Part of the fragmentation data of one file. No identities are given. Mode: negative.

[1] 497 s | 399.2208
96.9602:26
399.2215:1000

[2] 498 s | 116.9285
99.9258:29
116.9285:1000

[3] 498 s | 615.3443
96.9602:60
121.0295:196
224.0617:1000
225.0593:271
255.2329:71
284.9239:36
351.1621:68
391.9993:38
453.0412:36

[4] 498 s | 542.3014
63.0490:31
117.9434:34
224.0693:74
267.2332:1000
377.2104:36
457.1589:34
492.3095:808

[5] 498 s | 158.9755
100.9336:1000
158.9756:69

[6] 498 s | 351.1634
96.9602:8
351.1636:1000

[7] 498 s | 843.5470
59.0138:193
61.9884:525
113.0237:176
168.1467:177
255.2328:178
279.2329:1000
281.2488:391
283.2640:539
301.2173:400
303.2313:339
325.1852:451
325.2377:211
329.2486:222
471.6528:187
497.4493:174
770.5658:579
792.5521:511
794.5591:283

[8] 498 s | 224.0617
96.9602:120
224.0620:1000

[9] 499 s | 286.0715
78.9591:12
80.9169:173
214.9853:7
286.0717:1000

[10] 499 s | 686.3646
59.0139:520
78.9590:108
116.9284:37
141.0170:1000
168.0431:219
305.2474:44
530.3261:53

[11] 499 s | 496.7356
96.9601:38
224.0620:1000
351.1637:42
496.7359:48

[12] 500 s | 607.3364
61.9883:1000
224.0619:31
305.2484:53
306.2519:81
307.2552:49
308.2571:44
530.3251:34
533.3334:107

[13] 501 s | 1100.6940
61.9884:867
121.0658:219
252.2311:230
279.2325:729
280.2366:712
394.3724:257
492.2180:216
503.0732:264
504.3100:646
505.3125:1000
506.3149:964
507.3197:431
509.8289:243
555.0743:235
581.3192:295
599.2008:229
649.2361:219
757.7452:266

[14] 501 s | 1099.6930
58.9258:45
59.0139:55
224.0699:61
242.0805:33
255.2328:765
305.2485:671
480.3095:702
530.3249:1000
554.3474:129
604.3622:85

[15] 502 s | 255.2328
74.0248:15
255.2330:1000

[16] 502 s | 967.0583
224.0619:1000
351.1640:43
471.7282:237
472.2302:88
719.3953:93
719.8968:54

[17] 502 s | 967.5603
187.9732:31
224.0618:1000
225.0600:44
246.0903:32
471.7279:340
472.2302:229
719.3940:68
719.8958:62

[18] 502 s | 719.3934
224.0620:1000
255.2331:31
351.1641:38
471.7284:248
472.2299:90

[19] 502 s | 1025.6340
255.2331:596
480.3098:1000
529.2670:36
530.3024:164

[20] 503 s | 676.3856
61.9884:61
96.9600:73
181.0540:1000

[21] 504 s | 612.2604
54.9264:43
81.0768:42
116.9286:1000
126.1177:46
387.3056:40

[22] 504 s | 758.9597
74.0248:200
96.9601:205
144.9399:65
168.0433:137
255.2325:998
256.2359:172
264.1296:664
453.2315:165
454.2336:78
480.3083:654
481.3123:174
511.2934:727
511.7969:542
512.2960:164
542.2788:1000
543.2833:391
544.2798:75
685.5295:518

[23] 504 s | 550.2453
96.9604:94
112.0709:15
134.1089:18
169.9113:13
189.9090:14
315.9836:16
324.0212:15
547.4987:16
550.2456:1000

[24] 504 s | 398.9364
79.9575:17
98.9557:12
378.9794:7
398.9368:1000

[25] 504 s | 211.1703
178.8586:9
211.1704:1000

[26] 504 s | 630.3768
59.0139:107
190.0536:30
224.0616:43
242.0805:37
269.7695:35
331.2641:1000
361.0711:32
556.3403:415
608.9251:32

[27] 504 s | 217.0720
59.0138:27
96.9601:6
100.9338:7
134.9939:10
154.9473:13
156.9434:15
157.8855:7
157.9027:5
174.9926:9
184.8589:19
196.9946:18
199.8509:13
217.0722:1000

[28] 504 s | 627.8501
224.0618:1000
329.2480:81
351.1649:43
554.3237:88
627.8495:142

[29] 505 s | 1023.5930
96.9602:38
305.2485:33
448.3068:763
528.2632:1000

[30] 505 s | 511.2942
71.9470:53
74.0248:496
96.9602:264
200.0456:49
255.2332:695
256.2362:99
256.7385:50
264.1299:1000
453.2311:319
454.2349:95
470.9851:78
480.3095:474
481.3111:84
511.2943:217

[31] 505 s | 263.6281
74.0248:1000
96.9602:169

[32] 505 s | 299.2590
150.9891:8
282.9953:76
299.2594:1000

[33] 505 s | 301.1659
217.0721:136
285.1348:80
301.1660:1000

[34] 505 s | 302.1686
217.0722:29
218.0731:61
286.1370:56
302.1681:1000

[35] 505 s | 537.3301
51.0626:52
57.8937:46
132.1103:52
255.2331:1000
310.3330:54
352.9819:78
372.9888:91
384.6909:59
419.1890:51
480.3106:104

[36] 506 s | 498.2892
55.3662:45
498.2896:1000

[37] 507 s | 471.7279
224.0619:1000
351.1635:32
471.7282:89

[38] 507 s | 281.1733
59.0139:131
199.1705:1000
221.0671:38
281.1735:266

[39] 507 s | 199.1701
199.1704:1000

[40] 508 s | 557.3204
61.9884:1000
255.2331:73
256.2364:71
257.2395:37
483.3182:66
557.3210:40

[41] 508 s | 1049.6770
59.0138:36
224.0693:49
255.2329:527
480.3094:1000
554.3459:130

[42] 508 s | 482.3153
120.9797:33
121.8896:36
129.8493:40
224.0616:81
255.2330:395
256.2365:1000
257.2393:654
258.2419:623
308.2542:34
308.6762:40
338.9863:52
371.0209:42
403.3562:43
421.3657:40
442.9898:45
447.3472:62
465.3572:121

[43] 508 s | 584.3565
72.9590:86
89.0245:1000
128.0538:92
129.9386:100
168.1020:82
168.1882:85
255.2334:176
305.2486:265
336.6582:178
464.6714:91
502.2952:102

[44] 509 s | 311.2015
149.0972:251
311.2015:1000

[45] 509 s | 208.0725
50.6672:94
68.1995:100
106.5131:107
141.7661:99
150.8454:97
177.3935:98
189.5900:109
208.0732:1000

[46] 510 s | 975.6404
224.0692:89
255.2327:1000
480.3094:542

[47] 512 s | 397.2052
96.9602:30
356.9778:9
376.9842:7
397.2057:1000

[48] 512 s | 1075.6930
59.0138:80
224.0695:134
242.0796:32
255.2329:747
281.2485:931
480.3093:974
506.3249:1000
554.3479:69
580.3619:85

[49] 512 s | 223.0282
223.0285:1000

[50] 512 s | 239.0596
91.0221:39
223.0283:1000
239.0595:51

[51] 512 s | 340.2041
163.1129:31
164.0844:37
177.0922:193
322.2477:6
340.2044:1000

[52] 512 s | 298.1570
51.9551:27
57.0722:26
75.9097:26
113.9945:28
118.0583:30
122.0375:65
135.0453:286
156.1119:32
171.1031:56
172.1061:56
190.0412:27
252.2412:35
280.2370:286
282.9953:75
296.2314:47
298.1573:1000

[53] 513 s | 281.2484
281.2488:1000

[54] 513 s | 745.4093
96.9602:35
224.0615:1000
225.0598:106
225.1860:392
281.2487:524
351.1638:54
484.7356:269
485.2378:239
485.7359:112
506.3250:539

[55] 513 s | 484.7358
96.9602:30
224.0620:1000
351.1632:34
484.7363:75

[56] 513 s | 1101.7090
59.0138:41
224.0693:58
281.2485:674
506.3250:1000
580.3616:100

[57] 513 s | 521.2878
59.0139:1000
96.9989:31
113.8485:32
122.9855:74
142.0923:32
195.9483:36
200.1898:31
255.1957:54
281.2486:564
299.0269:84
317.8365:33
455.7412:32
521.2880:259

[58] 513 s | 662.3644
56.0814:42
59.0138:700
76.0431:46
141.0170:1000
281.2475:67
329.3258:43
506.3250:54

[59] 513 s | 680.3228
63.0433:41
67.9211:40
83.0585:38
91.9312:38
100.9337:751
115.9209:55
158.9755:1000
243.7915:46
254.9622:46
294.2780:50
382.8606:45
431.1379:43

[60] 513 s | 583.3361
61.9884:1000
118.1582:140
225.0073:163
242.8258:130
358.9933:238
360.8997:154
360.9925:225

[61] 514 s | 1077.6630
224.0691:91
242.0792:43
255.2324:34
281.2484:1000
282.2516:31
506.3249:767
556.3182:85

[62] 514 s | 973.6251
196.0381:78
255.2331:822
452.2786:1000

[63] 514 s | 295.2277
59.0139:1000
295.2278:632

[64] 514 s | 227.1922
59.0139:47
110.9101:29
125.9004:32
127.8977:35
142.9930:47
183.1394:47
210.9734:73
227.1918:1000

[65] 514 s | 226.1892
226.1895:1000

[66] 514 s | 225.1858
96.9600:5
225.1859:1000

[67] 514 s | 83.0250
68.0017:7
83.0251:1000

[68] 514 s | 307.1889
59.0139:120
225.1861:1000
307.1893:300

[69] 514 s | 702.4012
96.9603:68
181.0540:1000

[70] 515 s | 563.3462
91.9561:640
105.9692:625
145.8957:658
281.2492:1000
523.2167:778
524.4163:652

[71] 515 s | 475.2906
75.0090:164
76.0748:138
80.0024:139
113.0245:220
201.9180:146
220.2316:154
222.2183:138
253.7132:128
299.2575:311
341.9864:136
354.9719:152
388.3149:147
414.9772:343
434.9836:172
454.9900:176
475.2877:1000

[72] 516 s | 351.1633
96.9602:12
289.2542:34
307.2644:39
333.2433:44
351.1637:1000

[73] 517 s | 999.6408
196.0381:84
281.2486:1000
478.2939:864

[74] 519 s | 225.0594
51.0323:8
52.9924:9
59.0138:14
96.9601:243
97.9595:11
98.9559:55
205.7997:9
208.9761:25
225.0598:1000
